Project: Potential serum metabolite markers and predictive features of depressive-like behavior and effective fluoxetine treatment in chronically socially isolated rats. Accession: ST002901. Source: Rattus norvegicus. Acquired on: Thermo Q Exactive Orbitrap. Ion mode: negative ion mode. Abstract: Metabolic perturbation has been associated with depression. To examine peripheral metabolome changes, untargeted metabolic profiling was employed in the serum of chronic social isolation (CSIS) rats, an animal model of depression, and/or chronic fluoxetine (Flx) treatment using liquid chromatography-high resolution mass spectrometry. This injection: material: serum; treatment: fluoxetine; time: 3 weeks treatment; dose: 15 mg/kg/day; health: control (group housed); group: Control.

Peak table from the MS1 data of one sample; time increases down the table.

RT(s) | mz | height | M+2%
525 | 98.0256 | 2.1e4 | -
529 | 855.6601 | 4.0e5 | -
529 | 276.0174 | 4.0e5 | -
529 | 89.0283 | 2.7e5 | -
529 | 134.8664 | 2.0e5 | -
529 | 137.1057 | 1.6e5 | -
529 | 89.0293 | 1.3e5 | -
529 | 223.0399 | 1.1e5 | -
529 | 843.6606 | 5.9e4 | -
529 | 227.1406 | 5.2e4 | -
529 | 102.0288 | 4.3e4 | -
529 | 230.0124 | 3.3e4 | -
532 | 829.6445 | 1.7e5 | -
532 | 293.1757 | 1.3e5 | -
532 | 831.6589 | 1.1e5 | -
532 | 140.9873 | 5.7e4 | -
532 | 845.6760 | 5.6e4 | -
532 | 89.0343 | 5.1e4 | -
532 | 803.6278 | 4.3e4 | -
532 | 118.0523 | 2.1e4 | -
535 | 775.5977 | 2.6e5 | -
535 | 381.1878 | 1.9e5 | -
539 | 300.0393 | 5.6e5 | -
539 | 124.0164 | 4.5e5 | -
539 | 117.0556 | 3.3e5 | -
539 | 687.5384 | 2.5e5 | -
539 | 139.0525 | 2.0e5 | -
539 | 175.0366 | 1.8e5 | -
539 | 132.0314 | 1.2e5 | -
539 | 143.0713 | 7.8e4 | -
539 | 159.0673 | 5.1e4 | -
539 | 236.1057 | 3.6e4 | -
539 | 127.0162 | 3.3e4 | -
539 | 205.0722 | 2.9e4 | -
539 | 187.0983 | 2.7e4 | -
539 | 94.9727 | 2.6e4 | -
539 | 111.0101 | 2.1e4 | -
542 | 173.0099 | 2.1e5 | -
542 | 180.0344 | 1.3e5 | -
542 | 178.8812 | 5.7e4 | -
542 | 138.0320 | 3.8e4 | -
542 | 157.8729 | 3.3e4 | -
542 | 146.0470 | 2.9e4 | -
542 | 185.1191 | 2.0e4 | -
545 | 594.3776 | 5.7e5 | -
545 | 279.2327 | 6.5e4 | -
545 | 150.9989 | 4.2e4 | -
549 | 62.9294 | 5.7e5 | -
549 | 506.3249 | 4.6e5 | -
549 | 592.3626 | 4.5e5 | -
549 | 612.3885 | 4.0e5 | -
549 | 266.0880 | 2.6e5 | -
549 | 748.4254 | 1.8e5 | -
549 | 610.3722 | 1.6e5 | -
549 | 60.0377 | 1.3e5 | -
549 | 62.9284 | 9.1e4 | -
549 | 198.0236 | 6.9e4 | -
552 | 132.8690 | 5.4e5 | -
552 | 227.0776 | 4.9e5 | -
552 | 256.0595 | 2.8e5 | -
552 | 562.3158 | 2.4e5 | -
552 | 124.0085 | 2.2e5 | -
552 | 608.3575 | 2.0e5 | -
552 | 62.8169 | 1.9e5 | -
552 | 494.3255 | 1.0e5 | -
552 | 258.0565 | 1.0e5 | -
552 | 226.0196 | 5.3e4 | -
555 | 255.2331 | 3.2e5 | -
555 | 154.0587 | 2.9e5 | -
555 | 71.0139 | 2.9e5 | -
555 | 720.3936 | 2.7e5 | -
555 | 544.3172 | 2.4e5 | -
555 | 135.0860 | 2.4e5 | -
555 | 62.7044 | 7.2e4 | -
555 | 135.3365 | 6.2e4 | -
555 | 193.0723 | 3.7e4 | -
558 | 231.9320 | 3.4e5 | -
558 | 466.2936 | 2.9e5 | -
558 | 242.0522 | 2.8e5 | -
558 | 478.2942 | 2.5e5 | -
558 | 604.3256 | 1.8e5 | -
558 | 734.3648 | 1.4e5 | -
558 | 552.2858 | 9.4e4 | -
558 | 546.3146 | 7.7e4 | -
558 | 122.0260 | 6.9e4 | -
558 | 253.0354 | 4.7e4 | -
558 | 62.0389 | 4.5e4 | -
558 | 126.0209 | 3.4e4 | -
562 | 578.3016 | 4.8e5 | 29
562 | 544.3363 | 3.6e5 | -
562 | 198.8089 | 1.9e5 | -
562 | 355.0671 | 1.5e5 | -
562 | 380.2570 | 1.4e5 | -
562 | 155.8753 | 1.1e5 | -
562 | 213.8899 | 1.1e5 | -
562 | 326.1245 | 7.8e4 | -
562 | 138.8613 | 6.5e4 | -
562 | 73.9707 | 5.8e4 | -
562 | 157.0153 | 5.6e4 | -
562 | 167.8377 | 4.4e4 | -
562 | 144.0676 | 3.3e4 | -
565 | 72.9432 | 4.2e5 | -
565 | 378.2415 | 3.9e5 | -
565 | 339.8977 | 2.9e5 | -
565 | 125.8744 | 2.7e5 | -
565 | 86.0001 | 2.1e5 | -
565 | 127.8715 | 1.8e5 | -
565 | 66.0097 | 7.6e4 | -
565 | 122.0009 | 3.7e4 | -
568 | 303.9209 | 3.5e5 | -
568 | 341.8944 | 2.9e5 | -
568 | 152.9874 | 2.5e5 | -
572 | 497.0759 | 2.2e5 | -
572 | 484.0431 | 1.0e5 | -
575 | 215.0505 | 5.7e5 | -
575 | 215.0136 | 5.1e5 | -
575 | 215.1153 | 4.3e5 | -
575 | 376.0393 | 2.3e5 | -
575 | 323.0361 | 2.2e5 | -
575 | 216.9451 | 2.1e5 | -
575 | 217.0662 | 2.1e5 | -
575 | 374.0421 | 1.7e5 | -
575 | 217.1138 | 1.2e5 | -
578 | 94.9259 | 4.9e5 | -
578 | 165.0414 | 4.3e5 | -
578 | 85.0300 | 3.9e5 | -
578 | 321.0388 | 2.6e5 | -
578 | 717.1102 | 2.4e5 | -
578 | 535.0488 | 2.3e5 | -
578 | 292.1403 | 2.1e5 | -
578 | 268.0360 | 1.9e5 | -
578 | 125.0256 | 1.7e5 | -
578 | 537.0456 | 1.7e5 | -
578 | 203.7996 | 1.5e5 | -
578 | 328.1168 | 1.3e5 | -
578 | 325.0333 | 8.6e4 | -
578 | 641.0556 | 7.6e4 | -
581 | 130.0886 | 3.6e5 | -
581 | 205.8403 | 2.3e5 | -
581 | 99.0097 | 2.3e5 | -
581 | 207.8376 | 1.7e5 | -
581 | 482.0450 | 1.4e5 | -
581 | 155.0127 | 1.3e5 | -
581 | 590.0496 | 1.3e5 | -
581 | 643.0542 | 8.7e4 | -
581 | 96.9231 | 8.5e4 | -
584 | 89.0223 | 3.5e5 | -
584 | 259.8159 | 2.8e5 | -
584 | 209.0676 | 2.6e5 | -
584 | 420.5130 | 2.1e5 | -
584 | 66.0098 | 7.6e4 | -
584 | 89.0320 | 5.5e4 | -
588 | 245.1142 | 3.6e5 | -
588 | 419.5144 | 2.8e5 | -
591 | 380.4890 | 8.1e4 | -
594 | 357.9813 | 3.6e5 | -
594 | 489.4906 | 2.6e5 | -
594 | 461.9904 | 2.6e5 | -
594 | 257.0549 | 2.5e5 | -
594 | 89.0281 | 2.2e5 | -
594 | 624.9944 | 2.2e5 | -
594 | 498.9910 | 2.2e5 | -
594 | 694.0004 | 2.1e5 | 68
594 | 110.9183 | 1.8e5 | -
594 | 595.4968 | 1.8e5 | -
594 | 332.4787 | 1.8e5 | -
594 | 381.4869 | 1.6e5 | -
594 | 594.4989 | 1.6e5 | -
594 | 599.4916 | 1.5e5 | -
594 | 543.4923 | 1.5e5 | -
594 | 693.3361 | 1.5e5 | -
594 | 492.4861 | 1.4e5 | -
594 | 621.0010 | 1.2e5 | -
594 | 352.9886 | 1.1e5 | -
594 | 676.9994 | 1.1e5 | -
594 | 434.4904 | 1.1e5 | -
594 | 360.9775 | 5.4e4 | -
597 | 327.4859 | 4.3e5 | -
597 | 409.9862 | 4.0e5 | 51
597 | 331.4801 | 3.7e5 | -
597 | 525.0343 | 3.3e5 | -
597 | 490.4889 | 3.1e5 | -
597 | 597.4937 | 2.7e5 | -
597 | 383.4843 | 2.6e5 | -
597 | 623.9965 | 2.6e5 | -
597 | 694.6678 | 2.3e5 | -
597 | 596.4957 | 2.3e5 | -
597 | 408.9867 | 2.1e5 | -
597 | 491.4878 | 2.0e5 | -
597 | 598.4926 | 1.9e5 | -
597 | 621.9983 | 1.9e5 | -
597 | 499.6559 | 1.8e5 | -
597 | 435.4893 | 1.7e5 | -
597 | 569.9943 | 1.6e5 | -
597 | 384.4824 | 1.6e5 | -
597 | 293.0100 | 1.5e5 | -
597 | 783.0062 | 1.4e5 | -
597 | 500.3212 | 1.4e5 | -
597 | 168.8331 | 1.3e5 | -
597 | 620.0027 | 1.1e5 | -
